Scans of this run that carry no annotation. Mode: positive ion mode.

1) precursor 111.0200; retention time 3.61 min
Tall, 33-100%: 79.014, 81.938, 87.004, 88.004, 88.023, 91.007, 97.008, 97.029, 100.011, 102.034

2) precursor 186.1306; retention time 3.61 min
Tall, 33-100%: 107.087, 111.044, 117.984, 125.991, 127.101, 145.107, 163.111, 169.120, 170.055, 181.982

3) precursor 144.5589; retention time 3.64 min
Tall, 33-100%: 84.959, 104.010, 121.967, 122.018 | Medium, 8-33%: 103.981, 123.028, 125.984, 127.074, 133.052, 140.033

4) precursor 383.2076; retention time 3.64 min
Tall, 33-100%: 111.075, 123.039, 165.053, 190.032, 246.164, 253.116, 309.160, 347.224, 381.226, 383.205

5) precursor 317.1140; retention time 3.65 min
Tall, 33-100%: 98.974, 107.051, 158.996, 251.100, 317.117 | Medium, 8-33%: 129.024, 182.998, 185.034, 291.052, 296.109

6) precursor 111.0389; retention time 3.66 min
Tall, 33-100%: 78.998, 79.026, 88.003, 90.005, 91.005, 97.028, 99.013, 100.013, 100.034, 101.027

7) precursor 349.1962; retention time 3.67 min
Tall, 33-100%: 111.082, 127.076, 133.045, 149.091, 173.063, 275.065, 318.130, 331.197, 341.246, 349.194

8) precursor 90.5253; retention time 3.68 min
Tall, 33-100%: 79.018, 88.023, 88.522, 90.524 | Medium, 8-33%: 79.517, 81.655

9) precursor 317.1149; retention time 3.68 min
Tall, 33-100%: 107.048, 185.041, 260.099, 291.038, 317.117 | Medium, 8-33%: 87.049, 194.048, 199.067, 273.230, 277.205

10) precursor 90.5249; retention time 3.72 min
Tall, 33-100%: 79.014, 88.022 | Medium, 8-33%: 87.005, 88.000, 88.082

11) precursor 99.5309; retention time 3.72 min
Tall, 33-100%: 79.017, 85.918, 87.002, 88.001, 88.021, 97.010, 97.029, 98.008

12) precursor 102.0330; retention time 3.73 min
Tall, 33-100%: 79.016, 88.024 | Medium, 8-33%: 80.018, 84.956, 89.023, 91.026, 97.030, 100.029 | Short, 0-8%: 87.959, 91.104

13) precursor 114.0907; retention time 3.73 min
Tall, 33-100%: 114.091 | Medium, 8-33%: 97.062, 102.004

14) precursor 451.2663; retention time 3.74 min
Tall, 33-100%: 449.251, 451.268 | Medium, 8-33%: 177.121, 217.030, 328.129, 375.187, 381.698, 383.131, 429.145, 449.213

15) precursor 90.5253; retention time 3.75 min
Tall, 33-100%: 79.016, 88.023 | Medium, 8-33%: 88.003 | Short, 0-8%: 79.044

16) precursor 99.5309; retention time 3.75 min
Tall, 33-100%: 88.024, 89.002, 97.012

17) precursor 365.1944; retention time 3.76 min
Tall, 33-100%: 167.039, 176.145, 222.102, 229.049, 267.158, 291.184, 333.090, 337.207, 341.121, 365.190

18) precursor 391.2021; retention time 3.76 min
Tall, 33-100%: 133.096, 149.026, 156.015, 173.079, 226.050, 328.197, 347.189, 389.199, 389.253, 391.203

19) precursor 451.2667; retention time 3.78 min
Tall, 33-100%: 294.013, 374.108, 409.135, 435.744, 449.258, 451.267 | Medium, 8-33%: 155.095, 207.107, 341.191, 348.267

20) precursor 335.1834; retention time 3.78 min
Tall, 33-100%: 123.086, 150.058, 175.137, 183.114, 239.112, 241.079, 254.077, 287.113, 307.159, 335.185

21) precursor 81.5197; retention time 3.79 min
Tall, 33-100%: 79.017 | Medium, 8-33%: 79.320, 79.517

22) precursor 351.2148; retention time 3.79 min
Tall, 33-100%: 351.216 | Medium, 8-33%: 193.120, 194.139, 215.070, 226.077, 237.088, 261.171, 335.167, 349.189, 349.199

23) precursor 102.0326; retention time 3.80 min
Tall, 33-100%: 79.018, 84.961, 88.022 | Medium, 8-33%: 90.000, 91.028, 95.034, 97.027, 100.038 | Short, 0-8%: 91.991, 92.068

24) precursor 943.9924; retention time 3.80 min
Tall, 33-100%: 943.994 | Medium, 8-33%: 206.055, 246.089, 305.038, 368.176, 517.183, 528.253, 589.371, 599.156, 789.775

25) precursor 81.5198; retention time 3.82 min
Tall, 33-100%: 79.017 | Medium, 8-33%: 79.513

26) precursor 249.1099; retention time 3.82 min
Tall, 33-100%: 153.061, 166.944, 179.918, 189.048, 209.045, 209.151, 216.081, 221.077, 249.113 | Medium, 8-33%: 205.204

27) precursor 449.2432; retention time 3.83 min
Tall, 33-100%: 107.085, 133.088, 179.078, 183.106, 212.260, 231.125, 390.186, 409.171, 431.214, 449.246

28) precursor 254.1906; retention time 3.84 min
Tall, 33-100%: 254.191 | Medium, 8-33%: 123.050, 137.060, 153.133, 171.178, 181.156, 195.097, 212.072, 224.144, 233.084

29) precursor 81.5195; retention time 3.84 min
Tall, 33-100%: 79.017, 79.047, 79.106

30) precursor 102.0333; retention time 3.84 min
Tall, 33-100%: 79.016, 88.023 | Medium, 8-33%: 80.891, 89.021, 91.021, 97.028, 100.034, 102.034 | Short, 0-8%: 82.019, 84.958

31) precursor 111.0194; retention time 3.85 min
Tall, 33-100%: 79.015, 82.017, 84.010, 88.025, 91.013, 91.031, 96.010, 99.016, 100.013, 109.017

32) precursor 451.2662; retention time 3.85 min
Tall, 33-100%: 449.251, 451.266 | Medium, 8-33%: 171.105, 177.135, 279.819, 389.190, 391.142, 419.216, 433.253, 442.228

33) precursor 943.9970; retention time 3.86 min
Tall, 33-100%: 943.993 | Medium, 8-33%: 279.123, 281.159, 282.000, 309.115, 469.337, 523.170, 537.178, 803.137, 925.660

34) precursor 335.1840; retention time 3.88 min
Tall, 33-100%: 158.975, 165.044, 166.094, 168.091, 174.112, 191.068, 235.122, 253.081, 330.104, 335.184

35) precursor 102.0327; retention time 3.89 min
Tall, 33-100%: 79.017, 88.023, 97.026 | Medium, 8-33%: 80.018, 84.961, 89.038, 90.104, 91.024, 98.031, 100.032

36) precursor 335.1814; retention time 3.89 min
Tall, 33-100%: 123.042, 218.190, 233.115, 256.076, 261.071, 298.092, 315.155, 326.153, 333.169, 335.186

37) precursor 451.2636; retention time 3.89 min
Tall, 33-100%: 203.131, 210.065, 333.145, 337.419, 371.196, 372.093, 433.258, 449.250, 449.266, 451.269

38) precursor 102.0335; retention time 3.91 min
Tall, 33-100%: 79.017, 88.023, 91.027 | Medium, 8-33%: 81.013, 84.974, 89.023, 97.030 | Short, 0-8%: 85.103

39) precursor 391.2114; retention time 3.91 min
Tall, 33-100%: 391.214 | Medium, 8-33%: 123.112, 207.093, 213.145, 263.195, 278.203, 347.195, 376.243, 385.178, 389.207

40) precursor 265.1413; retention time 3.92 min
Tall, 33-100%: 156.989, 158.040, 188.158, 203.063, 206.115, 223.055, 243.104, 245.100, 257.102, 265.144

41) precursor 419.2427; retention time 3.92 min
Tall, 33-100%: 95.084, 121.113, 145.037, 167.064, 209.163, 259.139, 301.161, 311.126, 314.223, 411.695

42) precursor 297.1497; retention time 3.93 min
Tall, 33-100%: 99.079, 118.092, 135.057, 165.154, 199.080, 236.090, 251.152, 281.158, 287.137, 297.149

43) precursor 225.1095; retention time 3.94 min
Tall, 33-100%: 99.041, 101.946, 102.020, 116.975, 117.980, 125.094, 127.978, 141.092, 184.088, 205.093

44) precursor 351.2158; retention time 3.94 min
Tall, 33-100%: 161.128, 221.122, 233.114, 239.016, 249.102, 282.201, 308.080, 312.181, 349.160, 349.189

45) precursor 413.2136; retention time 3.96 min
Tall, 33-100%: 181.087, 241.073, 277.109, 413.214 | Medium, 8-33%: 133.082, 159.101, 189.103, 211.131, 262.124, 283.074

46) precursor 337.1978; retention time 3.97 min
Tall, 33-100%: 82.023, 113.058, 201.128, 213.070, 265.132, 276.106, 296.273, 335.187, 337.199 | Medium, 8-33%: 157.104

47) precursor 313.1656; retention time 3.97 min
Tall, 33-100%: 149.058, 204.068, 313.167 | Medium, 8-33%: 133.027, 177.049, 182.068, 183.214, 246.108, 252.038, 311.095

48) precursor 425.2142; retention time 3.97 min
Tall, 33-100%: 425.214 | Medium, 8-33%: 117.091, 124.053, 137.065, 169.098, 331.227, 361.115, 367.077, 369.120, 423.227

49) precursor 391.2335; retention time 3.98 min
Tall, 33-100%: 245.136, 373.220 | Medium, 8-33%: 169.122, 203.129, 217.143, 237.091, 262.115, 293.164, 374.229, 389.190

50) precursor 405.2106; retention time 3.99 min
Tall, 33-100%: 111.042, 123.079, 149.060, 249.105, 343.194, 366.136, 387.199, 403.215 | Medium, 8-33%: 113.058, 246.139

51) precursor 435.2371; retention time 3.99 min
Tall, 33-100%: 383.088, 415.210, 417.259, 433.229, 433.260, 435.231 | Medium, 8-33%: 109.065, 282.151, 290.183, 400.267

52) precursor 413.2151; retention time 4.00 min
Tall, 33-100%: 123.081, 387.236, 406.707, 411.251, 413.209 | Medium, 8-33%: 280.112, 352.219, 384.394, 384.690, 411.146

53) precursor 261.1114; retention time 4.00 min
Tall, 33-100%: 95.082, 141.093, 162.077, 212.060, 228.080, 241.122, 261.107 | Medium, 8-33%: 179.110

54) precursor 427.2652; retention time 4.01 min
Tall, 33-100%: 425.210, 427.260 | Medium, 8-33%: 123.084, 129.115, 137.079, 175.137, 201.066, 303.109, 343.183, 385.237

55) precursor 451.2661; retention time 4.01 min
Tall, 33-100%: 335.184, 449.246, 451.266 | Medium, 8-33%: 168.114, 222.952, 306.169, 337.204, 351.178, 377.208, 393.215

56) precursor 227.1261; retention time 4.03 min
Tall, 33-100%: 227.126 | Medium, 8-33%: 97.098, 127.969, 161.974, 166.079, 169.122, 185.072, 200.990, 207.053, 213.044

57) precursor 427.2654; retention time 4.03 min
Tall, 33-100%: 83.050, 254.070, 269.224, 287.143, 288.274, 303.029, 327.702, 395.123, 425.217, 427.271

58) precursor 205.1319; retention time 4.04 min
Tall, 33-100%: 119.043, 131.964, 146.074, 149.057, 157.990, 174.072, 183.078, 185.107, 190.090, 195.094

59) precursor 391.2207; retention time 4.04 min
Tall, 33-100%: 113.071, 192.018, 214.117, 326.081, 334.093, 369.698, 373.186, 375.180, 382.885, 389.224

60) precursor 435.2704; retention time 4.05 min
Tall, 33-100%: 435.271 | Medium, 8-33%: 111.019, 191.148, 273.184, 315.993, 338.769, 386.187, 417.259, 433.216, 433.251

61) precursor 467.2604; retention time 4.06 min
Tall, 33-100%: 465.240, 467.261 | Medium, 8-33%: 139.111, 148.063, 225.075, 251.122, 294.215, 307.160, 441.948, 465.291

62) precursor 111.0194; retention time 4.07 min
Tall, 33-100%: 79.016, 88.004, 88.024, 89.004, 91.030, 97.013, 100.007, 100.034, 101.006, 106.012

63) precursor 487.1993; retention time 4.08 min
Tall, 33-100%: 123.084, 325.143, 485.235, 485.290 | Medium, 8-33%: 89.060, 173.060, 225.123, 261.111, 276.079, 299.123

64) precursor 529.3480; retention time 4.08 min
Tall, 33-100%: 527.170, 529.350 | Medium, 8-33%: 123.117, 147.101, 155.100, 226.074, 415.248, 515.614, 519.117, 527.200

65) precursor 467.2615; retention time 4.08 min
Tall, 33-100%: 133.087, 311.134, 423.227, 425.301, 449.266, 465.153, 465.252, 465.303, 467.257 | Medium, 8-33%: 362.205

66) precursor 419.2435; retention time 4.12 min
Tall, 33-100%: 227.130, 286.131, 419.240 | Medium, 8-33%: 95.082, 153.092, 213.109, 231.137, 232.113, 246.151, 327.099

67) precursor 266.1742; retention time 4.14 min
Tall, 33-100%: 266.173 | Medium, 8-33%: 93.069, 98.102, 200.068, 206.072, 217.071, 244.120, 245.097, 250.105, 252.060

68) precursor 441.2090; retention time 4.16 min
Tall, 33-100%: 441.209 | Medium, 8-33%: 129.101, 267.112, 286.099, 347.121, 425.235, 439.239 | Short, 0-8%: 119.083, 211.091, 408.113

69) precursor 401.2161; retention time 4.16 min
Tall, 33-100%: 149.060, 229.175, 235.064, 251.107, 256.124, 321.083, 362.122, 366.689, 399.159, 399.236

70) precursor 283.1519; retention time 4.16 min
Tall, 33-100%: 283.154 | Medium, 8-33%: 105.064, 234.106, 239.041, 250.092, 250.114, 265.161, 271.106, 276.142, 281.169

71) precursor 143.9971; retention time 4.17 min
Tall, 33-100%: 103.957, 104.010, 121.962, 122.022, 125.986, 126.960, 131.969 | Medium, 8-33%: 101.012, 122.127, 144.000

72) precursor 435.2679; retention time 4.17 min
Tall, 33-100%: 433.225, 435.266 | Medium, 8-33%: 102.068, 167.083, 177.089, 183.074, 232.162, 245.141, 318.130, 371.134

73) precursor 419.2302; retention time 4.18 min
Tall, 33-100%: 157.082, 213.114, 227.129, 231.122, 245.140, 383.211, 401.218 | Medium, 8-33%: 111.080, 153.125, 402.220

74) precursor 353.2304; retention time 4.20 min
Tall, 33-100%: 353.232 | Medium, 8-33%: 340.269, 347.169, 351.214 | Short, 0-8%: 122.105, 181.087, 267.171, 289.177, 310.926, 312.128

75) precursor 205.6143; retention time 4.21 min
Tall, 33-100%: 137.053, 167.093, 176.095, 182.060, 185.101, 194.107, 203.109 | Medium, 8-33%: 105.070, 155.023, 189.139

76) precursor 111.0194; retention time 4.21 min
Tall, 33-100%: 79.017, 87.000, 88.019, 91.028, 97.009, 97.028, 99.013, 100.016, 102.038, 109.019

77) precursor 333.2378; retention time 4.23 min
Tall, 33-100%: 198.185 | Medium, 8-33%: 199.115, 199.186, 312.191, 333.240 | Short, 0-8%: 189.122, 200.189, 308.171, 313.085, 331.123

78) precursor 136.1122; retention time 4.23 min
Tall, 33-100%: 136.112 | Medium, 8-33%: 115.967

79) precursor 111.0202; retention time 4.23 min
Tall, 33-100%: 79.014, 87.006, 88.004, 88.026, 91.024, 99.021, 100.009, 100.036, 106.014, 108.011

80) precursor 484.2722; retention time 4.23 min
Tall, 33-100%: 137.065, 221.139, 281.175, 484.276 | Medium, 8-33%: 80.054, 134.085, 247.167, 272.158, 423.067, 443.129

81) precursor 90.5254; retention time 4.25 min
Tall, 33-100%: 79.018, 88.022 | Medium, 8-33%: 78.311, 81.774

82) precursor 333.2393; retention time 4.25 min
Tall, 33-100%: 137.059, 198.187 | Medium, 8-33%: 149.065, 233.087, 240.097, 242.093, 261.145, 265.966, 304.124, 333.242

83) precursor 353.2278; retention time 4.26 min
Tall, 33-100%: 118.909, 220.176, 269.943, 311.172, 351.209, 353.229 | Medium, 8-33%: 239.179, 261.010, 311.084, 337.251

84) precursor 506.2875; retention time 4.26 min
Tall, 33-100%: 177.110, 189.090, 243.116, 503.291, 503.761, 506.280 | Medium, 8-33%: 232.134, 305.173, 367.165, 395.226

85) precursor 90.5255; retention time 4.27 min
Tall, 33-100%: 79.018, 88.022 | Medium, 8-33%: 79.513, 81.521, 88.526 | Short, 0-8%: 79.100, 85.724

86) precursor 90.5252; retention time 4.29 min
Tall, 33-100%: 79.017, 88.021 | Medium, 8-33%: 78.996, 79.042, 88.916

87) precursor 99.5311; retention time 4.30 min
Tall, 33-100%: 82.010, 88.024, 91.001, 94.939, 95.009 | Medium, 8-33%: 78.996, 89.019, 97.006

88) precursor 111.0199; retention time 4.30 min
Tall, 33-100%: 79.016, 88.006, 88.024, 91.026, 99.017, 100.010, 101.136, 102.034, 109.025, 111.019

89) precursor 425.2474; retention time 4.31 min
Tall, 33-100%: 125.098, 170.114, 181.105, 183.130, 336.218, 399.897, 409.230, 423.210, 423.269, 425.253

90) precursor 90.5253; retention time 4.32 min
Tall, 33-100%: 79.016, 88.023, 90.524 | Medium, 8-33%: 79.145, 79.521, 81.537, 83.846, 85.514, 87.192 | Short, 0-8%: 85.721

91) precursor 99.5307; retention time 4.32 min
Tall, 33-100%: 78.916, 79.017, 80.034, 87.002, 88.000, 88.020, 91.009, 97.029 | Medium, 8-33%: 89.000 | Short, 0-8%: 80.943

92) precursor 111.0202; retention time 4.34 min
Tall, 33-100%: 87.001, 88.004, 88.024, 91.030, 97.012, 98.002, 100.015

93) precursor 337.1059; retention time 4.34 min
Tall, 33-100%: 99.051, 168.080, 211.099, 215.926, 221.027, 257.029, 267.165, 272.116, 294.126, 337.103

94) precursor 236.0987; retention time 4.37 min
Tall, 33-100%: 125.095, 236.100 | Medium, 8-33%: 124.095, 162.140, 179.041, 180.054, 183.031, 189.108, 209.044, 227.071

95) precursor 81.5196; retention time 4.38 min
Tall, 33-100%: 79.015

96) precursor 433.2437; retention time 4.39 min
Tall, 33-100%: 123.117, 189.113, 227.128, 228.130, 245.138, 415.236, 431.239, 433.250 | Medium, 8-33%: 397.221, 431.265

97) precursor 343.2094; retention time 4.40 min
Tall, 33-100%: 273.098, 343.210 | Medium, 8-33%: 112.108, 174.080, 209.045, 252.208, 291.116, 298.095, 322.068, 327.135

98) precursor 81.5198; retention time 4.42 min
Tall, 33-100%: 79.019 | Medium, 8-33%: 78.943, 79.521

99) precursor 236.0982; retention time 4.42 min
Tall, 33-100%: 97.102, 236.098 | Medium, 8-33%: 107.086, 117.999, 146.062, 164.084, 173.052, 209.042, 214.071, 227.060

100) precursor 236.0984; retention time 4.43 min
Tall, 33-100%: 236.099 | Medium, 8-33%: 117.074, 127.106, 147.079, 179.073, 183.063, 190.120, 228.068, 228.092, 229.070

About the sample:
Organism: Homo sapiens
MS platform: maXis
Material: phone surface swab
Method: maXis Impact, ESI positive
Extract: ethanol-water (1:1)
Time: 4 months after first collection (Time2)
Dataset: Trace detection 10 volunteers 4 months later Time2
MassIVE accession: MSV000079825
